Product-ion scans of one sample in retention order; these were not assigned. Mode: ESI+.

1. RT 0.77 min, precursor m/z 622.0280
146.838 / 122
241.164 / 191
244.818 / 133
272.807 / 64
290.932 / 145
294.801 / 105
307.952 / 79
309.949 / 226
352.950 / 214
366.221 / 105
370.942 / 83
373.955 / 127
393.960 / 110
406.662 / 95
413.973 / 83
414.952 / 79
426.749 / 122
457.995 / 107
476.013 / 105
478.000 / 119
480.232 / 186
480.323 / 90
495.655 / 195
519.141 / 164
531.568 / 141
540.010 / 121
558.014 / 167
622.029 / 999

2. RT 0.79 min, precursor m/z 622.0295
135.012 / 42
212.917 / 41
234.920 / 16
249.979 / 70
264.893 / 43
268.988 / 41
287.955 / 49
291.933 / 49
313.134 / 40
373.962 / 47
393.979 / 54
395.951 / 42
419.691 / 40
455.978 / 31
476.007 / 60
477.992 / 58
496.020 / 41
540.010 / 72
543.723 / 36
558.009 / 109
622.032 / 999

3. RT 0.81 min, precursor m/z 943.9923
378.714 / 190
622.729 / 40
628.515 / 39
702.832 / 93
727.831 / 85
842.376 / 85
874.145 / 85
943.991 / 999

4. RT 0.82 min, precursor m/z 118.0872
75.055 / 109
118.085 / 999

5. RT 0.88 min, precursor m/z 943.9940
652.723 / 116
673.194 / 176
802.818 / 220
873.659 / 108
943.992 / 999

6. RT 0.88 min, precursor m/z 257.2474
85.101 / 450
195.175 / 359
235.156 / 213
239.173 / 363
257.250 / 999

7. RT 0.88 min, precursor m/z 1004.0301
363.800 / 46
661.642 / 45
809.716 / 41
864.971 / 67
874.075 / 98
905.824 / 88
922.022 / 65
928.944 / 22
944.001 / 999
944.080 / 40
944.985 / 118
945.013 / 116
950.592 / 27
953.627 / 37
970.493 / 64

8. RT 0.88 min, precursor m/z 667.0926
247.929 / 75
269.935 / 56
270.993 / 53
289.951 / 97
309.954 / 66
311.946 / 44
331.951 / 58
345.244 / 67
367.312 / 62
393.959 / 65
402.882 / 88
413.980 / 91
414.966 / 95
453.207 / 53
475.979 / 45
534.152 / 35
538.005 / 41
540.010 / 255
543.483 / 49
556.379 / 38
558.017 / 48
574.737 / 47
589.934 / 49
618.797 / 32
622.028 / 999
622.106 / 65
623.031 / 125
623.078 / 61

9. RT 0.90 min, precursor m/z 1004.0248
226.103 / 123
250.802 / 96
276.824 / 185
433.947 / 159
706.046 / 53
873.487 / 176
931.116 / 113
943.990 / 999
944.382 / 104
944.978 / 320
945.020 / 219
946.019 / 140
958.177 / 118

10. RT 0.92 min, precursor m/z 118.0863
116.971 / 133
118.087 / 999

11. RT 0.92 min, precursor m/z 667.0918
228.911 / 55
246.923 / 104
267.944 / 67
318.002 / 46
370.800 / 33
371.960 / 55
391.976 / 59
395.986 / 104
415.960 / 87
455.978 / 30
457.983 / 48
465.874 / 48
475.755 / 46
475.991 / 83
477.996 / 98
520.010 / 25
540.994 / 60
541.979 / 35
558.012 / 77
559.148 / 51
572.098 / 36
622.030 / 999
622.686 / 24
623.033 / 183
624.026 / 48

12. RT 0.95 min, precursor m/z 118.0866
117.965 / 141
118.085 / 999

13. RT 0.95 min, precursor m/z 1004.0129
86.911 / 175
421.024 / 79
555.971 / 124
675.226 / 94
943.936 / 140
943.999 / 999
944.203 / 83
944.948 / 83
945.004 / 375
946.987 / 48

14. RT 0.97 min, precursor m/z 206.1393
76.080 / 217
102.060 / 133
125.987 / 92
134.015 / 130
145.931 / 90
163.939 / 90
169.103 / 95
170.115 / 66
187.954 / 31
206.136 / 999

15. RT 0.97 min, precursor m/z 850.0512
228.095 / 171
230.924 / 221
258.118 / 50
357.066 / 116
359.930 / 131
368.992 / 176
486.889 / 53
488.704 / 43
539.811 / 148
554.005 / 148
559.658 / 50
561.005 / 131
562.808 / 174
618.954 / 204
690.243 / 88
693.966 / 174
725.661 / 179
801.914 / 81
807.690 / 70
807.999 / 999
808.072 / 189
809.000 / 410

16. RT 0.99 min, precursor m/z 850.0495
227.924 / 90
228.123 / 151
299.939 / 71
300.837 / 100
320.884 / 95
332.980 / 162
411.923 / 71
413.096 / 167
421.805 / 90
427.834 / 88
466.755 / 90
471.957 / 116
577.682 / 157
644.014 / 78
676.000 / 60
695.973 / 94
698.745 / 61
712.131 / 58
719.777 / 119
727.827 / 82
808.004 / 999
808.073 / 54
809.023 / 114
813.257 / 29
836.089 / 121
847.027 / 63
850.052 / 422

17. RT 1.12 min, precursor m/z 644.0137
305.830 / 227
329.995 / 205
461.041 / 150
528.796 / 192
552.831 / 42
569.874 / 135
574.965 / 202
585.827 / 275
598.720 / 135
625.042 / 237
644.011 / 999

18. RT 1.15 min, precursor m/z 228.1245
152.974 / 404
164.052 / 283
183.146 / 104
185.022 / 217
186.955 / 999
187.011 / 83
209.149 / 241
210.111 / 279

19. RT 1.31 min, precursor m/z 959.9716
233.904 / 251
493.049 / 44
526.742 / 177
603.043 / 75
608.772 / 95
645.611 / 88
682.797 / 133
784.311 / 150
788.114 / 150
874.518 / 204
922.029 / 231
958.008 / 44
959.971 / 999

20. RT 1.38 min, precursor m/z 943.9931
523.007 / 107
594.545 / 131
644.001 / 100
659.841 / 63
929.084 / 55
943.998 / 999

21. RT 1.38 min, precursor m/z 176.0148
106.994 / 104
107.054 / 55
107.119 / 63
116.976 / 176
124.999 / 115
129.977 / 168
132.101 / 110
158.002 / 999
176.016 / 126

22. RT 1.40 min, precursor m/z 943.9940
259.024 / 113
429.795 / 45
451.753 / 87
537.535 / 27
612.818 / 42
725.731 / 93
848.857 / 19
869.195 / 38
943.994 / 999

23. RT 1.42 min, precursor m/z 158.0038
95.077 / 188
106.992 / 999
124.999 / 203
158.008 / 503

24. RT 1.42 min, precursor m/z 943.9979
222.866 / 571
334.999 / 326
410.857 / 999
537.100 / 337
570.780 / 560
573.925 / 663
661.753 / 683
670.953 / 357
722.837 / 612
764.553 / 551
801.347 / 795
851.799 / 122
860.757 / 489
866.026 / 826
937.312 / 337

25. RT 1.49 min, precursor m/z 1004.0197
226.097 / 96
607.684 / 91
632.638 / 47
677.976 / 81
691.794 / 25
739.822 / 69
820.677 / 83
894.480 / 108
901.953 / 117
905.200 / 139
943.900 / 66
943.992 / 999
944.988 / 192
945.857 / 35
946.019 / 62
946.634 / 24
947.349 / 44
986.027 / 31

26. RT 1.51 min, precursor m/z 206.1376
76.079 / 999
130.967 / 649
186.958 / 922
188.138 / 376
189.150 / 393

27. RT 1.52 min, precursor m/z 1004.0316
487.903 / 67
525.857 / 42
539.757 / 52
596.667 / 67
853.574 / 73
902.297 / 24
943.993 / 999
945.005 / 174
945.697 / 59
945.989 / 57
963.039 / 119
985.041 / 68
989.397 / 44

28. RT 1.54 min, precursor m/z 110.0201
90.005 / 459
96.009 / 870
99.009 / 201
110.020 / 999

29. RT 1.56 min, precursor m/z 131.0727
79.001 / 134
86.024 / 173
86.095 / 113
87.001 / 397
88.032 / 179
96.063 / 128
99.015 / 237
110.022 / 136
111.017 / 154
113.059 / 115
113.963 / 999
131.072 / 535

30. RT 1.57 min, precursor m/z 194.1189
193.059 / 183
193.198 / 45
194.114 / 999

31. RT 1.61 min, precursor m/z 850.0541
320.923 / 91
322.930 / 97
342.921 / 22
451.932 / 78
462.012 / 81
506.865 / 96
509.962 / 34
543.963 / 143
610.689 / 87
666.718 / 71
695.991 / 122
740.040 / 72
748.923 / 84
751.804 / 53
803.926 / 25
808.004 / 999
809.017 / 409
814.344 / 28
819.321 / 74
850.059 / 112

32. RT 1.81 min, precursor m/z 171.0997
129.955 / 57
130.001 / 142
130.974 / 216
131.962 / 104
153.131 / 251
165.997 / 147
171.099 / 999

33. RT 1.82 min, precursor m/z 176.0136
83.050 / 340
106.990 / 488
114.973 / 318
116.974 / 491
158.003 / 999
158.962 / 145
176.014 / 545

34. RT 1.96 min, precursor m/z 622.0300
225.930 / 23
227.932 / 31
245.941 / 22
248.919 / 38
249.918 / 19
250.969 / 20
265.941 / 21
269.939 / 37
274.935 / 34
289.941 / 28
292.910 / 25
342.951 / 29
351.961 / 20
352.940 / 35
408.804 / 19
435.999 / 28
455.989 / 29
458.007 / 20
476.012 / 19
477.984 / 48
478.993 / 20
509.352 / 26
540.006 / 132
551.096 / 23
558.010 / 31
565.670 / 25
601.496 / 26
622.027 / 999

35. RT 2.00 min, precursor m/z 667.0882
190.973 / 43
248.976 / 56
259.090 / 60
270.917 / 52
415.975 / 32
424.988 / 38
437.973 / 48
455.990 / 54
461.090 / 25
476.000 / 131
477.995 / 50
487.262 / 38
521.998 / 25
539.993 / 57
604.176 / 43
606.718 / 46
609.875 / 26
622.031 / 999
623.029 / 107
624.029 / 29

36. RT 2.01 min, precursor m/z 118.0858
84.494 / 306
118.085 / 999

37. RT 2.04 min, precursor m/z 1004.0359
395.270 / 54
563.771 / 84
638.154 / 122
660.750 / 129
811.077 / 87
815.047 / 62
847.055 / 64
868.612 / 89
922.063 / 203
943.989 / 999
944.782 / 49
944.985 / 245
946.015 / 133
957.983 / 71
985.436 / 64

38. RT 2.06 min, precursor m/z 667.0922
244.089 / 87
248.913 / 98
267.944 / 102
309.953 / 62
352.943 / 70
387.146 / 55
388.946 / 74
398.894 / 49
406.175 / 111
411.972 / 87
412.016 / 52
429.988 / 51
475.976 / 68
496.114 / 57
539.994 / 67
541.075 / 32
541.880 / 32
546.518 / 51
579.457 / 34
617.144 / 57
622.031 / 999
622.099 / 72
622.457 / 34
623.043 / 89
623.089 / 50
626.351 / 40
628.138 / 47
628.448 / 38

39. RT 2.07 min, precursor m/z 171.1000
125.999 / 103
130.003 / 101
148.021 / 184
154.975 / 108
171.099 / 999

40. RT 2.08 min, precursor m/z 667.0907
192.962 / 73
222.968 / 84
229.918 / 95
231.911 / 68
274.927 / 73
279.230 / 81
311.946 / 154
334.062 / 109
334.329 / 22
393.988 / 81
410.895 / 59
413.973 / 76
415.966 / 76
418.802 / 40
468.381 / 116
475.999 / 35
477.983 / 82
488.731 / 60
622.029 / 999
623.025 / 170
624.034 / 55

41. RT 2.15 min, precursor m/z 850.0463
175.996 / 293
226.101 / 197
227.000 / 157
228.121 / 282
236.961 / 179
241.948 / 101
272.975 / 165
290.917 / 179
382.711 / 200
409.961 / 277
442.810 / 160
451.954 / 115
452.943 / 205
500.009 / 130
500.149 / 192
500.984 / 224
560.265 / 120
569.750 / 120
583.964 / 179
635.395 / 117
675.989 / 186
688.516 / 130
715.083 / 96
808.001 / 999
808.987 / 155
809.173 / 141
846.209 / 157
850.049 / 328

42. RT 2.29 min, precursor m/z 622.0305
165.949 / 31
206.975 / 40
235.178 / 29
248.907 / 35
265.937 / 33
269.948 / 62
270.945 / 44
274.936 / 57
287.951 / 28
289.917 / 22
289.945 / 35
301.230 / 25
311.952 / 30
329.974 / 40
331.952 / 23
333.956 / 42
354.939 / 29
393.975 / 20
413.989 / 29
427.396 / 49
477.967 / 23
478.000 / 19
520.009 / 35
540.005 / 154
563.371 / 30
568.937 / 31
584.910 / 19
622.030 / 999

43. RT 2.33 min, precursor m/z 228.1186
145.926 / 168
151.074 / 272
186.984 / 59
210.204 / 166
228.121 / 999

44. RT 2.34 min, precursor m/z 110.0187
87.005 / 999
88.024 / 634
90.009 / 955
99.015 / 575

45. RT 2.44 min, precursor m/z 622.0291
185.024 / 34
186.962 / 35
223.930 / 46
225.928 / 32
226.975 / 28
227.919 / 34
227.996 / 36
229.922 / 28
246.007 / 45
267.938 / 32
270.927 / 33
274.924 / 29
289.936 / 38
308.947 / 35
314.945 / 32
331.951 / 34
371.967 / 34
391.975 / 32
393.966 / 59
402.046 / 36
457.970 / 36
462.671 / 37
475.994 / 124
538.021 / 40
540.007 / 84
558.017 / 32
602.084 / 33
622.028 / 999

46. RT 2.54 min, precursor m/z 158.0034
106.993 / 693
116.974 / 503
117.952 / 151
123.083 / 91
137.017 / 158
139.114 / 115
148.016 / 145
153.958 / 89
158.003 / 999

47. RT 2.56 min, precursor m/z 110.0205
77.997 / 140
87.003 / 250
90.006 / 291
93.031 / 265
99.011 / 208
105.014 / 237
110.020 / 999

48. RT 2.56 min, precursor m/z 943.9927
391.898 / 142
436.761 / 72
478.290 / 116
489.981 / 87
503.849 / 82
522.914 / 120
547.407 / 128
626.778 / 68
631.391 / 56
645.671 / 38
744.903 / 65
746.566 / 128
815.679 / 92
850.784 / 138
898.020 / 20
901.998 / 44
943.987 / 999

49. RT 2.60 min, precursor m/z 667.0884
140.068 / 68
173.012 / 25
227.987 / 85
228.922 / 87
329.963 / 74
352.011 / 46
352.949 / 61
395.976 / 95
415.968 / 71
455.992 / 161
457.985 / 44
479.067 / 52
540.001 / 213
558.006 / 55
622.036 / 999
623.030 / 210
623.856 / 22
626.081 / 26
626.122 / 33
626.301 / 37
630.159 / 57
635.760 / 36
656.433 / 25

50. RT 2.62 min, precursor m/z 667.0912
140.063 / 74
201.971 / 26
287.944 / 53
313.895 / 73
333.952 / 57
349.027 / 57
372.956 / 105
413.978 / 68
415.996 / 62
478.005 / 89
495.155 / 60
539.099 / 85
578.983 / 80
621.923 / 78
622.029 / 999
622.211 / 65
623.037 / 154
624.034 / 85

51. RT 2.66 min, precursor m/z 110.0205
87.005 / 999
99.006 / 285

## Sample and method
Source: Homo sapiens
Mass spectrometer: maXis
Study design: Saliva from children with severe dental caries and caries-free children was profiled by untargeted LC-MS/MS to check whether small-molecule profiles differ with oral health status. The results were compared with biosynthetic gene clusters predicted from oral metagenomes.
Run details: dentition stage: Mixed; method: C18 reverse phase, ESI positive, maXis; clinical group: healthy, caries free; extract: methanol-water (4:1); material: saliva
Study: Children Saliva
